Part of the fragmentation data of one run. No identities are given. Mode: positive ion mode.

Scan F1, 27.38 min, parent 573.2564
573.2556, 999; 501.2381, 151; 495.2735, 23; 485.2039, 30; 374.8136, 26; 344.1389, 37; 343.1347, 260; 328.1687, 40; 325.1313, 39; 271.1181, 91

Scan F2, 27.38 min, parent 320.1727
232.9509, 123; 220.9238, 65; 202.9044, 107; 193.0702, 91; 184.9072, 108; 156.9433, 71; 140.9136, 140; 119.0842, 68; 114.9414, 86; 100.0470, 999

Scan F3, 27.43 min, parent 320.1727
229.0109, 244; 202.9093, 258; 197.1215, 270; 196.9585, 121; 184.8996, 381; 179.0923, 183; 129.9852, 225; 125.0593, 79; 101.0458, 165; 100.0460, 999

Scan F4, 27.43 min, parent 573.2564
573.2540, 999; 501.2349, 105; 344.1422, 105; 343.1381, 276; 325.1155, 31; 271.1151, 102; 179.0957, 31; 177.0544, 38; 173.0608, 62; 100.0413, 39

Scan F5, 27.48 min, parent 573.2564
573.2556, 999; 502.2258, 35; 501.2418, 220; 425.1430, 28; 344.1404, 42; 343.1385, 381; 271.1176, 27; 253.1106, 57; 133.0830, 35; 109.0594, 24

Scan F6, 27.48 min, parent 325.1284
244.8717, 500; 213.0460, 206; 202.8993, 392; 193.1098, 558; 191.1434, 576; 176.8880, 344; 138.9615, 999; 128.8658, 579; 111.0776, 230; 107.0793, 131

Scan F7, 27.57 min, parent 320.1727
220.9229, 125; 207.8385, 48; 186.8166, 88; 180.8547, 243; 153.9100, 49; 153.0769, 45; 140.9565, 255; 125.0585, 305; 109.0277, 79; 100.0476, 999

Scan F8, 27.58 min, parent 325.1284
266.0703, 209; 215.1571, 262; 202.8992, 999; 184.0811, 153; 178.9527, 208; 176.9072, 298; 175.8769, 324; 168.0862, 177; 112.9658, 458; 110.0990, 166

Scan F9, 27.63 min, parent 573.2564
573.2543, 999; 529.2348, 21; 502.2526, 24; 501.2257, 107; 429.2186, 48; 344.1389, 58; 343.1397, 173; 333.1350, 34; 325.1201, 49; 221.1035, 18

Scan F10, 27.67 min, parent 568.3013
319.1112, 57; 171.1143, 42; 171.0653, 44; 161.0709, 42; 155.0228, 67; 143.0706, 134; 101.0502, 190; 100.0473, 999

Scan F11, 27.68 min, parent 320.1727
235.0814, 109; 234.8322, 255; 184.9121, 241; 170.8823, 120; 159.1121, 90; 156.8974, 136; 142.9326, 91; 101.0596, 434; 100.1183, 101; 100.0471, 999

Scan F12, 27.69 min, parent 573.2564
573.2554, 999; 504.2212, 37; 502.2466, 47; 501.2396, 232; 344.1458, 30; 343.1407, 378; 341.9776, 23; 325.1266, 65; 271.1179, 81; 255.1223, 24

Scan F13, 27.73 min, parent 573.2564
573.2538, 999; 502.3608, 24; 502.2390, 76; 501.2300, 218; 486.9499, 23; 485.2052, 25; 389.0708, 25; 343.1357, 327; 271.1184, 28; 140.0667, 44

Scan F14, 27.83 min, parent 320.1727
214.8559, 112; 202.8978, 509; 180.9460, 113; 140.9567, 125; 135.0776, 161; 125.0535, 277; 120.0848, 117; 111.0987, 91; 109.0378, 74; 100.0445, 999

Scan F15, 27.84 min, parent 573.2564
573.2537, 999; 502.2370, 23; 501.2353, 147; 427.2352, 89; 344.1407, 70; 343.1413, 328; 272.1772, 27; 271.1137, 62; 253.0979, 52; 251.1041, 30

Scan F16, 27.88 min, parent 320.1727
241.0407, 155; 171.0611, 99; 145.0596, 86; 142.9567, 221; 123.9374, 55; 114.8758, 337; 109.0613, 227; 101.0546, 375; 100.9381, 184; 100.0479, 999

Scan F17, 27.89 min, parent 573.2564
573.2559, 999; 502.2360, 86; 501.2347, 256; 485.1937, 57; 344.1352, 53; 343.1395, 264; 325.1162, 27; 301.1110, 38; 271.1159, 39; 152.0428, 32

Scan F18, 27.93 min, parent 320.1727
224.9493, 257; 202.9122, 378; 145.9104, 203; 141.0815, 276; 136.9662, 118; 135.0421, 109; 134.9228, 94; 122.9477, 323; 101.0459, 168; 100.0459, 999

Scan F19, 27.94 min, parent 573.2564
573.2563, 999; 502.2321, 37; 501.2372, 209; 441.1537, 45; 344.1490, 60; 343.1398, 247; 325.1322, 48; 303.1503, 34; 271.1143, 80; 253.1028, 46

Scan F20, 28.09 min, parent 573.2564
573.2559, 999; 502.2364, 48; 501.2293, 177; 485.2084, 28; 344.1335, 44; 343.1392, 341; 325.1184, 43; 272.1116, 32; 271.1111, 37; 226.1445, 28

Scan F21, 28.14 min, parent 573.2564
573.2520, 999; 502.2241, 37; 501.2324, 117; 486.1985, 26; 344.1470, 78; 343.1376, 290; 272.1139, 47; 271.1196, 57; 181.0556, 29; 140.0705, 42

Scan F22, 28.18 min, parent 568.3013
295.1646, 134; 101.0498, 102; 100.1037, 45; 100.0475, 999

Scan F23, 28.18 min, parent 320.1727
202.9049, 336; 157.9565, 255; 147.1084, 118; 128.9549, 96; 119.0855, 300; 110.0821, 179; 108.9883, 91; 102.9802, 90; 101.0505, 234; 100.0479, 999

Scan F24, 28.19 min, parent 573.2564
573.2530, 999; 502.2323, 54; 501.2249, 101; 343.1371, 335; 289.1171, 46; 254.1021, 56; 253.1072, 31; 125.0553, 36; 112.0358, 35; 101.0533, 43

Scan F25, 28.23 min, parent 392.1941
349.8397, 84; 266.7919, 102; 260.9507, 51; 203.1505, 115; 198.8842, 132; 187.8893, 74; 165.0749, 74; 125.0537, 200; 121.0934, 117; 100.0480, 999

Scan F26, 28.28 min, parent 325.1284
309.1671, 782; 251.1036, 418; 220.9168, 999; 203.0398, 209; 173.0615, 155; 165.0356, 199; 155.8629, 276; 123.0384, 533; 119.0793, 339; 114.9630, 320

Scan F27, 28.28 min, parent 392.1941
235.1308, 694; 217.0808, 613; 197.0980, 170; 189.8549, 519; 188.8338, 221; 183.1070, 190; 173.0641, 291; 129.0692, 557; 108.0778, 255; 100.0478, 999

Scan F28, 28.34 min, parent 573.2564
573.2536, 999; 502.2343, 57; 501.2341, 136; 485.1882, 26; 429.2001, 34; 343.1345, 295; 325.1240, 60; 289.1430, 29; 279.8192, 49; 253.1043, 67

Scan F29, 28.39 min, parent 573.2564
573.2537, 999; 516.2825, 61; 502.2352, 82; 501.2326, 124; 413.1746, 26; 345.1279, 36; 344.1340, 54; 343.1377, 390; 325.1132, 26; 271.1276, 55

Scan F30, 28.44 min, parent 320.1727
272.2424, 90; 272.1725, 184; 271.1667, 170; 207.0752, 179; 193.0947, 489; 190.8444, 140; 159.9239, 383; 128.0811, 92; 125.0590, 308; 100.0509, 999

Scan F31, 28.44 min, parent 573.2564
573.2551, 999; 502.2401, 99; 501.2325, 81; 485.2025, 44; 400.7280, 27; 343.1376, 400; 271.1143, 35; 254.0961, 37; 253.1033, 45; 119.0880, 30

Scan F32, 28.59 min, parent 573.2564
573.2534, 999; 502.2378, 37; 501.2303, 112; 343.1415, 341; 272.1265, 49; 271.1136, 41; 211.0935, 44; 159.0696, 42; 120.0786, 33; 100.0440, 73

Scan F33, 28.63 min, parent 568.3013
155.0299, 75; 151.0314, 55; 143.0724, 105; 101.0494, 231; 100.1328, 47; 100.0470, 999

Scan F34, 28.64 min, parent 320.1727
220.9223, 140; 192.0497, 161; 187.0218, 84; 137.0191, 217; 125.0527, 288; 120.0259, 92; 111.8681, 186; 101.0473, 301; 100.1018, 82; 100.0461, 999

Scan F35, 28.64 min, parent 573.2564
573.2562, 999; 502.2254, 43; 501.2313, 128; 344.1456, 49; 343.1350, 383; 271.1160, 41; 253.1074, 26; 224.0453, 22; 195.0606, 29; 186.8964, 31

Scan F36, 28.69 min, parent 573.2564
573.2581, 999; 501.2325, 262; 431.1235, 37; 411.2796, 36; 344.1404, 104; 343.1367, 373; 308.9817, 26; 271.1192, 37; 255.0894, 49; 197.0799, 61

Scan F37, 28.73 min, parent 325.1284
303.0319, 315; 264.8977, 252; 204.9068, 170; 202.9033, 309; 193.0799, 254; 185.1309, 242; 175.8948, 332; 153.0205, 999; 129.0660, 245; 128.9760, 113

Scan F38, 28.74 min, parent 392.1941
300.8782, 82; 258.9196, 180; 247.1051, 98; 222.7988, 212; 221.0714, 123; 220.9186, 123; 202.8761, 153; 196.9170, 147; 147.0477, 205; 100.0508, 999

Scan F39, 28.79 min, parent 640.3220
585.2546, 169; 574.2706, 515; 409.7286, 548; 273.9226, 197; 243.1280, 166; 230.0907, 236; 143.0651, 497; 136.0659, 999; 133.0896, 192; 100.0463, 688

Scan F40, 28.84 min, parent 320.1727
213.8511, 68; 204.0917, 66; 171.0567, 50; 162.8300, 168; 155.0814, 181; 149.0435, 204; 107.0938, 183; 100.1118, 105; 100.0483, 999

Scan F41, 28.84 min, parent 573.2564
573.2552, 999; 501.2338, 266; 344.1552, 42; 343.1401, 200; 326.1343, 21; 271.1175, 83; 254.1011, 21; 140.0668, 33; 137.0586, 20; 106.0858, 20

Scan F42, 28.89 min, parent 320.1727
202.9103, 200; 180.9170, 342; 175.0038, 94; 135.1174, 141; 132.8966, 177; 125.9213, 150; 125.0904, 115; 125.0586, 299; 101.0494, 248; 100.0466, 999

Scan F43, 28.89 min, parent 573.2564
573.2544, 999; 502.2505, 48; 501.2338, 198; 413.1764, 30; 344.1452, 21; 343.1419, 160; 325.1153, 21; 261.0542, 34; 253.1012, 27; 140.0548, 31

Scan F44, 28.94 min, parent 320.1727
256.0961, 143; 245.0246, 117; 244.8787, 91; 238.8998, 189; 219.8893, 111; 213.1436, 127; 134.0638, 260; 129.1013, 144; 116.9731, 273; 100.0482, 999

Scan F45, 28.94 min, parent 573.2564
573.2589, 999; 502.2378, 33; 501.2348, 157; 485.1977, 26; 345.1295, 28; 344.1442, 32; 343.1433, 308; 271.1200, 117; 253.1113, 46; 133.0814, 38

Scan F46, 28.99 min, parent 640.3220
573.2527, 151; 566.2667, 199; 563.3625, 106; 410.0252, 115; 371.1785, 166; 241.9951, 131; 136.0627, 999; 132.0852, 221; 117.0515, 183; 100.0493, 483

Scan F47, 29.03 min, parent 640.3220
573.2460, 321; 508.4491, 102; 481.1220, 206; 428.0378, 147; 307.2113, 237; 162.0807, 433; 137.0755, 194; 136.0591, 727; 101.0527, 138; 100.0485, 999

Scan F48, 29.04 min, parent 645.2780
645.2791, 999; 574.2618, 238; 573.2491, 652; 417.1262, 145; 415.1518, 207; 387.8144, 109; 343.1365, 380; 325.1275, 423; 315.0888, 126; 230.9308, 142

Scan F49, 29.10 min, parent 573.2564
573.2560, 999; 501.2357, 228; 498.2014, 31; 485.2054, 76; 344.1436, 73; 343.1344, 343; 301.0369, 62; 294.9653, 30; 271.1138, 84; 164.0777, 40

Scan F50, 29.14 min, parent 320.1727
196.9736, 345; 184.9004, 164; 143.0748, 217; 143.0324, 221; 134.9724, 235; 125.0648, 163; 121.0328, 472; 120.9155, 221; 101.9515, 184; 100.0493, 999

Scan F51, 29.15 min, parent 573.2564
573.2564, 999; 502.2398, 88; 501.2319, 238; 349.0989, 32; 345.1467, 28; 344.1361, 63; 343.1417, 357; 273.1075, 32; 271.1143, 85; 253.1040, 47

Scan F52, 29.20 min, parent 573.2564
573.2549, 999; 502.2430, 36; 501.2337, 123; 431.8195, 116; 344.1472, 62; 343.1393, 274; 325.1264, 52; 322.9962, 46; 271.1149, 82; 253.1107, 29

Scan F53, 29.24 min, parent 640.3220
555.2226, 132; 437.2041, 143; 378.9171, 138; 353.1497, 160; 232.0874, 169; 178.0636, 123; 143.0673, 328; 136.0637, 363; 101.0485, 440; 100.0515, 999

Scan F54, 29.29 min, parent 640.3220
573.2540, 140; 563.3752, 79; 458.2400, 69; 425.2009, 131; 422.7715, 102; 210.0937, 87; 140.0670, 118; 136.0618, 482; 101.0445, 134; 100.0475, 999

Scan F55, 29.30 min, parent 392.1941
263.0646, 56; 248.8426, 343; 242.1231, 137; 226.0607, 898; 220.9168, 130; 199.0946, 136; 197.0863, 627; 138.9642, 206; 120.0881, 104; 100.0455, 999

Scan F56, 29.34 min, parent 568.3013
542.2720, 61; 542.0032, 417; 236.8902, 46; 197.0751, 49; 101.0477, 185; 100.0484, 999

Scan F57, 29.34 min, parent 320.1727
208.0763, 147; 193.1051, 219; 177.0461, 141; 168.9124, 121; 142.9083, 165; 125.0579, 731; 125.0151, 221; 122.1460, 98; 107.0798, 254; 100.0457, 999

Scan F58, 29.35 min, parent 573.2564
573.2556, 999; 501.2271, 95; 475.1948, 25; 430.2188, 35; 344.1371, 111; 343.1396, 149; 271.1120, 86; 237.1088, 46; 227.1763, 38; 123.0457, 34

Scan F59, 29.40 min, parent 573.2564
573.2549, 999; 501.2283, 233; 369.1972, 30; 344.1504, 71; 343.1403, 381; 312.1812, 54; 269.0994, 37; 268.0848, 42; 217.0993, 46; 161.0621, 42

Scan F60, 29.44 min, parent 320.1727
270.7898, 140; 238.9406, 121; 182.9122, 196; 125.0572, 221; 125.0207, 214; 118.0841, 130; 106.0746, 371; 104.1077, 109; 101.0491, 242; 100.0462, 999

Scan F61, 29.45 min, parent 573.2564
573.2576, 999; 503.2278, 28; 502.2396, 46; 501.2335, 141; 344.1482, 109; 343.3528, 31; 343.1363, 357; 271.1142, 78; 212.0732, 51; 208.0344, 89

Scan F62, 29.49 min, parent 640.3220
573.2526, 247; 428.7656, 79; 288.1002, 135; 143.0684, 132; 140.0676, 97; 139.0867, 220; 136.0633, 499; 113.0790, 166; 113.0575, 281; 100.0483, 999

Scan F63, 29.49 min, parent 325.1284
204.9028, 166; 202.9113, 763; 184.8931, 999; 179.0914, 133; 178.8784, 444; 160.9144, 443; 138.0485, 584; 122.9665, 124; 107.0138, 255; 100.0821, 166

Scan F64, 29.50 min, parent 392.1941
262.8410, 291; 256.8485, 195; 220.9266, 393; 214.0892, 302; 199.8085, 459; 194.0280, 448; 158.8818, 199; 151.0671, 292; 123.0808, 484; 100.0516, 999

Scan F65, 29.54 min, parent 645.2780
645.2749, 999; 641.4107, 63; 575.2559, 115; 574.2551, 54; 573.2599, 555; 501.2282, 70; 343.1428, 222; 325.1305, 224; 275.1645, 72; 209.0761, 49

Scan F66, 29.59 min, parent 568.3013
263.1461, 120; 169.0766, 105; 101.0487, 94; 100.0464, 999

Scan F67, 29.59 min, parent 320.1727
245.8670, 142; 198.9301, 131; 180.9763, 454; 149.0919, 98; 149.0637, 112; 145.0215, 190; 125.0566, 328; 119.0838, 147; 109.0584, 98; 100.0457, 999

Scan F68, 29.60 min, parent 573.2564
573.2576, 999; 502.2198, 49; 501.2250, 153; 439.1336, 36; 344.1358, 105; 343.1401, 624; 317.1164, 68; 271.1194, 62; 209.0862, 29; 190.0650, 26

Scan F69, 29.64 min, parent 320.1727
229.0356, 138; 202.9091, 119; 198.9346, 267; 184.8934, 252; 171.0640, 260; 164.9153, 78; 131.0408, 553; 115.0573, 155; 107.0440, 191; 100.0479, 999

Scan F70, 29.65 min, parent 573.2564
573.2562, 999; 502.2308, 83; 501.2385, 141; 486.2111, 27; 406.7258, 27; 343.1375, 476; 325.1280, 75; 271.1088, 42; 138.0278, 25

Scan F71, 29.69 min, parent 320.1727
222.0433, 160; 178.9000, 200; 177.0206, 144; 155.8761, 401; 144.0031, 234; 120.0827, 461; 119.0985, 224; 119.0815, 209; 106.0646, 170; 100.0469, 999

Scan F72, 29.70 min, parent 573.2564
573.2570, 999; 502.2384, 74; 501.2278, 218; 485.2008, 62; 413.1842, 46; 343.1352, 427; 321.0935, 50; 311.1092, 44; 271.1181, 83; 249.0401, 34

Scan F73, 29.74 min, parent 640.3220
573.2435, 303; 386.1457, 160; 297.0764, 169; 284.0493, 188; 223.0695, 130; 171.0595, 136; 136.0619, 999; 134.0902, 325; 129.1027, 171; 100.0470, 946

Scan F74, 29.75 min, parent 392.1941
220.1040, 160; 214.9425, 141; 180.8751, 130; 135.0814, 102; 115.0723, 89; 113.9726, 56; 107.0842, 174; 101.0473, 58; 100.0467, 999

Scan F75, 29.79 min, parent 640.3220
575.3003, 96; 501.2528, 166; 291.0827, 98; 197.1281, 152; 136.0636, 999; 129.1020, 389; 122.9830, 108; 113.0606, 193; 110.0750, 190; 100.0476, 960

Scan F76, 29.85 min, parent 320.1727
304.2304, 181; 202.9096, 273; 183.1097, 296; 160.9076, 181; 159.0861, 581; 131.0858, 206; 125.0663, 346; 113.9697, 313; 101.0451, 338; 100.0470, 999

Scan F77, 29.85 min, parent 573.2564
573.2527, 999; 501.2282, 104; 423.1576, 25; 344.1503, 115; 343.1352, 278; 289.1313, 43; 273.0432, 61; 271.1248, 41; 227.0979, 28; 185.1351, 38

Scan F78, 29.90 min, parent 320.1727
202.9193, 93; 199.9298, 104; 196.9772, 107; 180.0975, 91; 169.9728, 144; 148.8416, 78; 147.9307, 82; 125.0568, 78; 101.0547, 182; 100.0487, 999

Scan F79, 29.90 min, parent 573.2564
573.2559, 999; 502.2217, 49; 501.2331, 133; 365.8030, 44; 344.1463, 132; 343.1405, 391; 271.1126, 36; 254.1088, 44; 111.0854, 34; 108.0609, 39

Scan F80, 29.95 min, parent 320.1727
286.7843, 268; 274.9030, 103; 274.8302, 353; 192.9037, 119; 159.8728, 142; 158.0910, 86; 140.9555, 316; 125.0592, 548; 104.0509, 186; 100.0488, 999

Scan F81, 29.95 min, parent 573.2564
573.2557, 999; 517.2304, 19; 502.2393, 24; 501.2272, 113; 457.2047, 21; 344.1465, 27; 343.1354, 207; 271.1208, 25; 233.1320, 30; 203.0408, 21

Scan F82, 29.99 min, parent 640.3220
570.3856, 281; 466.1793, 341; 307.1369, 269; 167.1003, 358; 143.0678, 365; 140.0723, 468; 137.0659, 671; 136.0587, 363; 101.0469, 459; 100.0526, 999

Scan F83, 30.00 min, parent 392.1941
331.8257, 49; 202.9130, 148; 190.9896, 84; 171.1772, 67; 171.1149, 88; 171.0229, 999; 145.1047, 45; 100.0457, 343

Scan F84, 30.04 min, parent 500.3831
391.1096, 114; 332.0591, 116; 236.0895, 185; 226.1077, 127; 213.1220, 344; 195.0913, 127; 149.0612, 248; 140.0802, 125; 117.0885, 349; 116.0213, 999

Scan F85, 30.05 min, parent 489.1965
461.1990, 169; 313.1754, 111; 312.1570, 409; 311.1515, 503; 299.1170, 210; 284.1260, 405; 283.1212, 999; 282.1097, 189; 255.1196, 183; 240.0532, 92

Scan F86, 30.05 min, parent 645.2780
645.2845, 689; 573.2565, 999; 503.7169, 116; 416.1572, 95; 356.1436, 129; 344.1482, 87; 343.1442, 334; 325.1295, 118; 246.1235, 106; 165.0530, 103

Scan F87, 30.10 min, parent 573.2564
573.2585, 999; 530.2473, 30; 502.2355, 20; 501.2398, 201; 344.1397, 80; 343.1379, 338; 320.7917, 25; 312.1447, 30; 272.1357, 24; 187.1586, 22

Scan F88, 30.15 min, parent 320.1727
234.0938, 304; 209.8859, 290; 202.9137, 358; 188.1414, 485; 172.9481, 347; 161.0605, 327; 144.9131, 288; 112.8745, 229; 111.0762, 192; 100.0468, 999

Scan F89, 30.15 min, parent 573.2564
573.2521, 999; 501.2386, 229; 485.2120, 29; 344.1419, 43; 343.1401, 279; 271.1212, 46; 197.0718, 36; 196.1066, 42; 106.0151, 31; 100.0474, 54

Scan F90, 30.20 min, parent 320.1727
202.9001, 87; 189.1114, 208; 174.9263, 123; 159.0469, 670; 144.9086, 108; 140.9085, 242; 135.1061, 344; 124.9792, 81; 111.0437, 256; 100.0513, 999

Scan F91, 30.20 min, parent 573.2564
573.2550, 999; 503.8231, 10; 502.2346, 45; 501.2370, 173; 475.1928, 19; 390.8729, 31; 344.1432, 37; 343.1387, 227; 325.1444, 16; 271.1204, 37

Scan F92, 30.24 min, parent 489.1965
312.1636, 168; 311.1507, 396; 299.1165, 365; 285.1258, 89; 284.1230, 175; 283.1200, 999; 255.1109, 147; 212.0663, 63; 166.1010, 58; 123.0389, 64

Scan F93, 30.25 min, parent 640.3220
573.2617, 166; 429.8246, 129; 360.8229, 128; 266.0991, 211; 241.0162, 300; 140.0692, 128; 136.0628, 881; 129.1042, 189; 123.0825, 175; 100.0476, 999

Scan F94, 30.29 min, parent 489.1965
461.1947, 192; 313.1609, 90; 312.1559, 228; 311.1570, 315; 299.1161, 351; 285.1380, 141; 284.1224, 162; 283.1190, 999; 255.1232, 95; 254.0832, 163

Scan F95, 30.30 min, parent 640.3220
583.3830, 133; 574.2579, 159; 414.1619, 197; 218.1344, 399; 200.1384, 197; 137.0635, 131; 136.0648, 683; 123.0438, 309; 120.0757, 266; 100.0487, 999

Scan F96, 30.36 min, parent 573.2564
573.2540, 999; 527.1326, 50; 503.2245, 33; 502.2526, 31; 502.2119, 39; 501.2367, 148; 413.1670, 45; 344.1433, 71; 343.1381, 272; 271.1145, 33

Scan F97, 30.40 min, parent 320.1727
301.8775, 112; 262.1669, 102; 262.1095, 196; 220.9248, 701; 202.9132, 236; 188.9299, 62; 124.9338, 108; 119.0824, 323; 100.1379, 59; 100.0499, 999

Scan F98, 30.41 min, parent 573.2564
573.2581, 999; 501.2209, 70; 344.1452, 58; 343.1443, 251; 324.9056, 37; 271.1092, 21; 262.9545, 26; 203.0726, 50; 187.0797, 23; 136.0765, 51

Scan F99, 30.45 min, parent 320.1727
202.9093, 148; 198.9630, 154; 198.9337, 194; 177.0901, 292; 172.0663, 208; 162.9160, 154; 155.0854, 306; 149.0240, 187; 121.0613, 215; 100.0489, 999

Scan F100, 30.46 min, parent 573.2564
573.2551, 999; 502.2365, 69; 501.2314, 101; 485.2175, 59; 351.0616, 42; 343.1348, 411; 325.1316, 51; 253.1050, 66; 141.0663, 57; 140.0733, 40

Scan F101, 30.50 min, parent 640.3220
591.3713, 318; 583.2125, 182; 574.2614, 149; 293.1131, 170; 225.0760, 156; 209.1008, 257; 177.0002, 138; 175.0906, 145; 136.0588, 999; 100.0488, 591

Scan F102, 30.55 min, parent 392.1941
274.8408, 188; 256.8683, 188; 256.1184, 117; 256.0832, 126; 249.0860, 136; 168.9413, 117; 116.0183, 107; 115.9561, 999; 101.0435, 156; 100.9445, 205

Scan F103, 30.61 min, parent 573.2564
573.2538, 999; 502.2284, 64; 501.2381, 138; 475.1922, 39; 344.1396, 57; 343.1387, 464; 325.1238, 47; 271.1153, 96; 140.0457, 41; 101.0592, 54

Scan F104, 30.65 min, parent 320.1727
220.9188, 280; 213.1659, 253; 202.9087, 152; 201.1102, 190; 122.0962, 134; 105.0702, 371; 101.9614, 266; 101.0494, 164; 100.9147, 171; 100.0483, 999

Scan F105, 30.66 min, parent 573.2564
573.2565, 999; 502.2242, 42; 501.2360, 185; 381.8185, 38; 344.1310, 66; 343.1397, 415; 271.1167, 70; 253.1140, 42; 228.0433, 62; 164.9135, 25

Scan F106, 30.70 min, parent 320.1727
279.0971, 182; 218.9485, 61; 204.9190, 310; 186.9566, 121; 184.9042, 225; 181.0713, 247; 143.9060, 96; 130.9698, 150; 114.9375, 83; 100.0470, 999

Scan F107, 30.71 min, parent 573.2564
573.2501, 999; 502.2365, 29; 501.2361, 95; 396.1239, 42; 345.1338, 23; 344.1579, 46; 343.1363, 280; 271.1188, 108; 269.0951, 28; 182.0855, 35

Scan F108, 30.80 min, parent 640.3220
573.2507, 218; 563.3809, 158; 407.1407, 326; 332.0954, 163; 301.1229, 360; 267.0616, 162; 150.0830, 207; 136.0604, 999; 129.1027, 225; 100.0480, 459

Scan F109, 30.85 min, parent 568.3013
200.1858, 60; 200.0237, 263; 127.0843, 78; 100.0489, 999

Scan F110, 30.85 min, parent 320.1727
202.9162, 198; 184.8994, 182; 152.9483, 115; 149.9736, 71; 136.0693, 183; 131.0768, 92; 128.8746, 133; 125.0591, 72; 121.0260, 234; 100.0463, 999

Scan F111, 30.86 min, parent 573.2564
573.2542, 999; 502.2371, 76; 501.2355, 172; 475.1911, 30; 344.1432, 56; 343.1389, 451; 325.1238, 52; 313.1239, 50; 271.1216, 28; 238.0838, 69

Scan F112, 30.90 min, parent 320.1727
220.9234, 187; 207.1182, 81; 202.9036, 135; 191.9034, 134; 171.0580, 245; 142.9605, 135; 107.0890, 112; 102.0265, 57; 100.0458, 999

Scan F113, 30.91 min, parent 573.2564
573.2566, 999; 501.2346, 99; 485.1998, 37; 374.7705, 45; 344.1403, 134; 343.1378, 346; 275.0618, 48; 253.1085, 28; 139.0545, 28; 112.0492, 51

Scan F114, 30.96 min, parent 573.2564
573.2545, 999; 501.2328, 107; 486.1920, 29; 426.8201, 57; 344.1397, 47; 343.1340, 360; 289.1280, 62; 271.1126, 36; 253.1187, 39; 198.0764, 46

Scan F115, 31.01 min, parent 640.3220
409.2171, 174; 333.1812, 146; 223.1519, 129; 206.1148, 181; 195.0303, 131; 183.1083, 128; 181.0723, 132; 136.0618, 999; 117.0542, 161; 100.0487, 349

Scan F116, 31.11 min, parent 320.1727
238.8599, 144; 219.0618, 136; 202.9042, 146; 171.1834, 321; 168.9066, 63; 128.9419, 145; 122.0225, 52; 109.0608, 81; 102.1208, 59; 100.0493, 999

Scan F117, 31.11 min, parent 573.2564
573.2545, 999; 502.2270, 56; 501.2318, 217; 480.7324, 27; 476.2263, 24; 459.2278, 22; 343.1368, 411; 325.1265, 42; 271.1241, 91; 100.0424, 59

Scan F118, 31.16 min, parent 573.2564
573.2556, 999; 502.2169, 37; 501.2397, 93; 429.2080, 36; 344.1386, 140; 343.1417, 260; 253.1175, 112; 201.1236, 35; 139.0768, 33; 114.0912, 45

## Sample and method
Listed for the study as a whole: mouse, rat, dog, Homo sapiens
Mass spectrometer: 6530 QTOF
Material: liver microsomes
Time: 4 hours
Project: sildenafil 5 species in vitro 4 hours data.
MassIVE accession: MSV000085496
